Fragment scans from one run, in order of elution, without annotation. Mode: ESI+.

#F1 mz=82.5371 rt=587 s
53.003:34, 53.039:29, 55.018:31, 55.055:303, 56.965:53, 58.998:134,
60.022:36, 69.027:31, 71.029:999, 74.096:25, 77.008:107, 78.009:24,
80.034:401, 80.058:34

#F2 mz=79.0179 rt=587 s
50.016:34, 51.023:31, 52.031:203, 53.003:999, 53.039:42, 53.998:29,
54.010:43, 55.018:355, 56.965:572, 64.018:22, 67.510:123, 71.013:44,
76.515:86, 77.013:22

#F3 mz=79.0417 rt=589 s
50.015:18, 51.023:19, 52.031:85, 53.003:494, 53.039:14, 53.998:14,
54.010:18, 55.018:156, 56.965:260, 64.018:15, 67.510:65, 71.013:23,
76.515:72, 79.042:999

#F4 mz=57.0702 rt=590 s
53.003:999

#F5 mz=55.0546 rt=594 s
51.023:12, 53.003:163, 53.039:341, 55.055:999

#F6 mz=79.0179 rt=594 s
50.016:36, 51.023:40, 52.031:177, 53.003:999, 53.039:36, 54.010:34,
55.018:328, 56.965:519, 67.510:84, 71.013:49, 76.515:112

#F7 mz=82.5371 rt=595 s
53.003:39, 53.039:23, 55.018:22, 55.055:343, 56.965:58, 58.998:117,
59.050:28, 59.999:39, 60.022:42, 62.024:35, 71.029:999, 77.008:130,
80.034:427, 80.057:51

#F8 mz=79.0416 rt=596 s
50.015:26, 51.023:13, 52.031:88, 53.003:491, 53.039:22, 53.998:17,
54.010:19, 55.018:191, 56.965:264, 64.018:12, 67.510:55, 71.013:33,
76.515:70, 79.042:999

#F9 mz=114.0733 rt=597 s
68.050:23, 71.029:25, 72.081:78, 72.937:629, 73.047:237, 86.071:27,
90.948:400, 91.057:999, 108.958:121

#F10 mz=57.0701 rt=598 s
53.003:999

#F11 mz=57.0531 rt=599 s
53.003:21, 57.053:999

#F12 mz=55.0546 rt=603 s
51.023:14, 53.003:163, 53.039:376, 55.055:999

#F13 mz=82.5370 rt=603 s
53.003:68, 55.018:27, 55.055:558, 56.965:51, 58.998:115, 59.999:24,
60.022:47, 69.027:36, 71.029:999, 74.097:31, 77.008:98, 80.034:377,
80.057:62

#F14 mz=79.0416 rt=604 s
50.015:12, 51.023:18, 52.031:88, 53.003:475, 53.039:21, 53.998:13,
54.010:19, 55.018:150, 56.965:230, 64.018:11, 67.510:34, 71.013:32,
76.515:64, 79.042:999

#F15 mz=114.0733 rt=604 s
71.029:33, 72.081:75, 72.937:604, 73.047:249, 79.021:22, 86.071:28,
90.948:385, 91.057:999, 93.037:32, 108.958:105

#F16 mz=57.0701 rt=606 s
53.003:999

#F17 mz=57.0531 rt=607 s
53.003:16, 57.053:999

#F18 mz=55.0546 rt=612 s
51.023:16, 53.003:173, 53.039:377, 55.055:999

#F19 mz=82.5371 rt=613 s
53.003:66, 53.039:22, 55.055:304, 56.965:41, 58.998:94, 60.022:36,
62.024:30, 71.029:999, 77.008:119, 80.034:428, 80.058:55

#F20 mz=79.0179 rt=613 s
50.015:33, 51.023:32, 52.031:166, 53.003:999, 53.039:34, 53.998:31,
54.010:34, 55.018:334, 56.965:442, 64.018:26, 67.510:75, 71.013:48,
76.515:86

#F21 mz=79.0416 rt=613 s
50.015:19, 51.023:16, 52.019:13, 52.031:87, 53.003:473, 53.039:14,
53.998:15, 54.010:25, 55.018:176, 56.965:227, 67.510:52, 71.013:24,
76.515:55, 79.042:999

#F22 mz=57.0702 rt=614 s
53.003:999

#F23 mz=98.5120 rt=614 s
53.039:27, 56.943:23, 56.965:999, 57.034:21, 69.034:40, 70.065:32,
71.049:49, 72.937:41, 81.070:49, 87.004:87, 90.948:38, 96.009:28

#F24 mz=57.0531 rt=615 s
53.003:19, 53.998:6, 57.053:999

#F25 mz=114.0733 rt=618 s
71.029:52, 72.081:69, 72.937:477, 73.047:229, 79.021:21, 80.034:26,
86.071:27, 90.948:316, 91.057:999, 93.037:21, 108.958:72

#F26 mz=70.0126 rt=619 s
53.039:34, 56.965:999, 67.510:197, 68.050:21

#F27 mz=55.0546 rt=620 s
51.023:16, 53.003:159, 53.039:387, 55.055:999

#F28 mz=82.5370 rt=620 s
53.003:56, 55.054:422, 56.050:23, 56.965:40, 58.998:156, 59.999:36,
60.022:62, 69.027:36, 71.029:999, 77.008:99, 77.893:22, 78.009:36,
80.034:423, 80.058:59

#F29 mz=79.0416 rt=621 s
50.015:18, 51.023:18, 52.031:87, 53.003:516, 53.039:21, 53.998:20,
54.010:21, 55.018:160, 56.965:213, 67.510:52, 71.013:24, 73.028:15,
76.515:67, 79.042:999

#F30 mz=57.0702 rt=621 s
53.003:999

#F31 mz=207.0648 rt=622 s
149.023:999, 207.065:302

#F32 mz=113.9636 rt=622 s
71.029:40, 72.081:60, 72.937:469, 73.047:218, 80.034:26, 86.071:23,
90.948:302, 91.057:999, 93.037:24, 108.958:85, 113.964:61

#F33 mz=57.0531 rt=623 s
53.003:20, 57.053:999

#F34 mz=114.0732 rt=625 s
71.029:35, 72.081:56, 72.937:461, 73.047:237, 79.021:24, 80.034:25,
90.948:263, 91.057:999, 93.037:24, 108.958:85

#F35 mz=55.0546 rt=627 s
51.023:12, 53.003:187, 53.039:365, 55.055:999

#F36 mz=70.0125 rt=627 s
50.056:23, 53.039:47, 56.965:999, 58.505:35, 61.389:26, 67.510:248,
67.648:26

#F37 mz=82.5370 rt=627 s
53.003:58, 55.018:23, 55.055:387, 56.927:26, 56.965:61, 58.998:121,
59.999:24, 60.022:83, 62.024:41, 71.029:999, 77.008:110, 78.009:34,
80.034:402, 80.058:61

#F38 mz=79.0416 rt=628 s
50.015:15, 51.023:17, 52.018:12, 52.031:87, 53.003:482, 53.039:19,
53.998:21, 54.010:21, 55.018:173, 56.965:225, 67.510:52, 71.013:24,
76.515:51, 79.042:999

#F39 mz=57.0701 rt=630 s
53.003:999

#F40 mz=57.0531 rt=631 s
53.003:19, 57.053:999

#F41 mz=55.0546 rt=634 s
51.023:18, 53.003:164, 53.039:357, 55.055:999

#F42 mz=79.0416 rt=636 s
50.015:17, 51.023:16, 52.031:95, 53.003:489, 53.039:20, 53.998:18,
54.010:23, 55.018:150, 56.965:191, 64.018:21, 67.510:27, 71.013:23,
76.515:52, 79.042:999

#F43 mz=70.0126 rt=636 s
52.381:22, 52.461:21, 53.002:23, 56.965:999, 58.505:28, 66.335:22,
67.510:212, 68.050:26

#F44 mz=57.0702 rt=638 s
53.003:999

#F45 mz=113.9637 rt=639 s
71.029:30, 72.081:58, 72.937:367, 73.047:238, 79.021:23, 86.071:21,
90.948:227, 91.057:999, 93.037:22, 108.958:61, 113.964:42

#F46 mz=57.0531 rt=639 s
53.003:16, 57.053:999

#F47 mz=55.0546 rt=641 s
51.023:18, 53.003:187, 53.039:378, 55.055:999

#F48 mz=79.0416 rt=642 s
50.015:20, 51.023:19, 52.031:79, 53.003:462, 53.039:15, 53.998:17,
54.010:21, 55.018:150, 56.965:165, 64.018:11, 67.510:28, 71.013:20,
76.515:49, 79.042:999

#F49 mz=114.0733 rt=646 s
71.029:29, 72.081:56, 72.937:369, 73.047:235, 79.021:20, 86.071:22,
90.948:225, 91.057:999, 93.037:26, 108.958:65, 114.074:26

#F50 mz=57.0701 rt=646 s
53.003:999

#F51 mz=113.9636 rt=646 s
71.029:36, 72.081:51, 72.937:359, 73.047:222, 90.948:214, 91.057:999,
93.037:23, 108.958:57, 113.963:45

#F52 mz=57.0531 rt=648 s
53.002:16, 57.053:999

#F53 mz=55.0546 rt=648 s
51.023:17, 53.003:187, 53.039:380, 55.055:999

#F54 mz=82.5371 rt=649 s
53.003:65, 53.039:39, 55.055:451, 56.965:72, 58.998:122, 60.022:65,
62.024:46, 69.027:76, 71.029:999, 74.097:32, 77.008:110, 80.034:573

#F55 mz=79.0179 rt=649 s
50.015:32, 51.023:41, 52.031:180, 53.003:999, 53.039:41, 53.998:29,
54.010:29, 55.018:311, 56.965:405, 64.018:29, 67.510:99, 71.013:44,
76.515:85, 77.013:21

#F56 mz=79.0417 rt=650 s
51.023:14, 52.019:14, 52.031:100, 53.003:462, 53.039:21, 53.998:14,
54.010:13, 55.018:163, 56.965:189, 64.018:13, 67.510:26, 71.013:23,
76.515:40, 79.042:999

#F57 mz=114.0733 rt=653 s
71.029:45, 72.081:57, 72.937:370, 73.047:211, 90.948:239, 91.057:999,
93.037:22, 108.958:62

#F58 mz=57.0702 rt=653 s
53.003:999

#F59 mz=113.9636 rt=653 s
71.029:65, 72.081:62, 72.937:363, 73.047:231, 79.021:24, 86.071:22,
90.948:234, 91.057:999, 93.037:22, 108.958:58, 113.964:45

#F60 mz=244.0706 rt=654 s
92.078:97, 92.083:108, 127.043:61, 198.185:290, 244.071:999

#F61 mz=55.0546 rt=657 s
51.023:15, 53.003:173, 53.039:363, 55.055:999

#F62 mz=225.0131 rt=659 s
50.984:33, 62.982:999, 225.013:392

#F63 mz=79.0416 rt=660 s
50.015:13, 51.023:19, 52.018:13, 52.031:89, 53.003:503, 53.039:14,
53.998:22, 54.010:18, 55.018:175, 56.965:166, 67.510:18, 71.013:19,
76.515:54, 79.042:999

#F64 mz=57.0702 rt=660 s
53.003:999

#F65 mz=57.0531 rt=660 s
53.003:17, 57.053:999

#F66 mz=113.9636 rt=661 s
68.050:23, 71.029:103, 72.081:82, 72.937:531, 73.047:232, 80.034:49,
86.071:24, 90.948:352, 91.057:999, 93.037:25, 108.958:84, 113.964:75

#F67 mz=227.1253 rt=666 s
85.028:220, 90.977:62, 126.136:57, 152.847:58, 227.125:999

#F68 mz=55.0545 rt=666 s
53.003:182, 53.039:385, 55.055:999

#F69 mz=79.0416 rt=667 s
50.015:18, 51.023:20, 52.031:93, 53.003:527, 53.039:19, 53.998:15,
54.010:25, 55.018:162, 56.965:157, 67.510:32, 71.013:22, 76.515:43,
79.042:999

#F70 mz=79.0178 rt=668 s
50.016:27, 51.023:38, 52.031:220, 53.003:999, 53.039:50, 53.998:34,
54.010:52, 55.018:356, 56.965:347, 64.018:20, 67.510:64, 71.013:56,
76.515:61, 79.021:20

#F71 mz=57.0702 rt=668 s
53.003:999

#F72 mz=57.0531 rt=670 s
53.003:13, 57.053:999

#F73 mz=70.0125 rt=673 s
53.039:32, 56.965:999, 58.505:62, 59.211:28, 62.797:30, 63.971:26,
67.510:209

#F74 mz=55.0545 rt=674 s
51.023:13, 53.003:153, 53.039:381, 55.055:999

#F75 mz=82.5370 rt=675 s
53.003:56, 55.055:519, 56.965:90, 58.998:130, 59.999:39, 60.022:39,
69.027:29, 70.029:26, 71.029:999, 75.044:26, 77.008:131, 80.034:580,
80.057:46

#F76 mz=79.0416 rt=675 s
50.016:18, 51.023:19, 52.031:87, 53.003:486, 53.039:12, 53.998:17,
54.010:27, 55.018:183, 56.965:151, 67.510:27, 71.013:29, 76.515:30,
79.042:999

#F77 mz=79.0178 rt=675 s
50.015:37, 51.023:25, 52.019:28, 52.031:199, 53.003:999, 53.039:39,
53.998:40, 54.010:33, 55.018:333, 56.965:329, 64.019:36, 67.510:85,
71.013:54, 76.515:70

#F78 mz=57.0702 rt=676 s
53.003:999

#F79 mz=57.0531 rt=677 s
53.003:19, 57.053:999

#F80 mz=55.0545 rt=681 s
51.023:11, 53.003:182, 53.039:377, 55.055:999

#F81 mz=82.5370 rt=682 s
53.003:64, 55.055:373, 56.965:86, 58.998:89, 59.999:34, 60.022:54,
71.029:999, 77.008:117, 80.034:524, 80.058:38

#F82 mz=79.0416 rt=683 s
50.015:25, 51.023:13, 52.031:88, 53.003:505, 53.039:15, 53.998:15,
54.010:22, 55.018:175, 56.965:166, 64.018:16, 67.510:38, 71.013:29,
76.515:37, 79.042:999

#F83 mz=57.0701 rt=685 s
53.003:999

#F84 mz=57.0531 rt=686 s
53.003:16, 57.053:999

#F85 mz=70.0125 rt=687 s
53.039:36, 56.965:999, 66.083:37, 67.510:259

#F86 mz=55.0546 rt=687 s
51.023:15, 53.003:163, 53.039:369, 55.055:999

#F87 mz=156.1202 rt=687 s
72.937:90, 77.042:102, 79.021:50, 83.893:52, 100.039:51, 105.073:999,
113.963:140, 114.966:115, 117.995:57, 120.928:54, 131.974:90, 132.977:82,
133.104:373

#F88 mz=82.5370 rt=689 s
53.003:67, 55.055:401, 56.965:81, 58.998:127, 60.022:38, 69.027:41,
71.029:999, 75.044:27, 77.008:120, 80.034:495, 80.058:72

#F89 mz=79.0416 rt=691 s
50.016:18, 51.023:18, 52.031:81, 53.003:491, 53.039:17, 53.998:14,
54.010:18, 55.018:157, 56.965:139, 64.018:14, 67.510:28, 71.013:28,
76.515:36, 79.042:999

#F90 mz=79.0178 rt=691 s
50.015:36, 51.023:30, 52.019:26, 52.031:211, 53.003:999, 53.039:47,
53.998:32, 54.010:43, 55.018:342, 56.965:282, 67.510:66, 71.013:58,
76.515:54

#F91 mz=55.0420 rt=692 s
51.023:49, 53.003:439, 53.039:947, 55.042:999

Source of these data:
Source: Homo sapiens
Sample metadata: method: LC-MS/MS positive, data-dependent MS2 setting IE0; material: serum (reference material SRM 909c)
Title: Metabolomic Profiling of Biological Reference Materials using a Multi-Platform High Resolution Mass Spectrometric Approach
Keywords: Metabolomics, Biofluid
Accession: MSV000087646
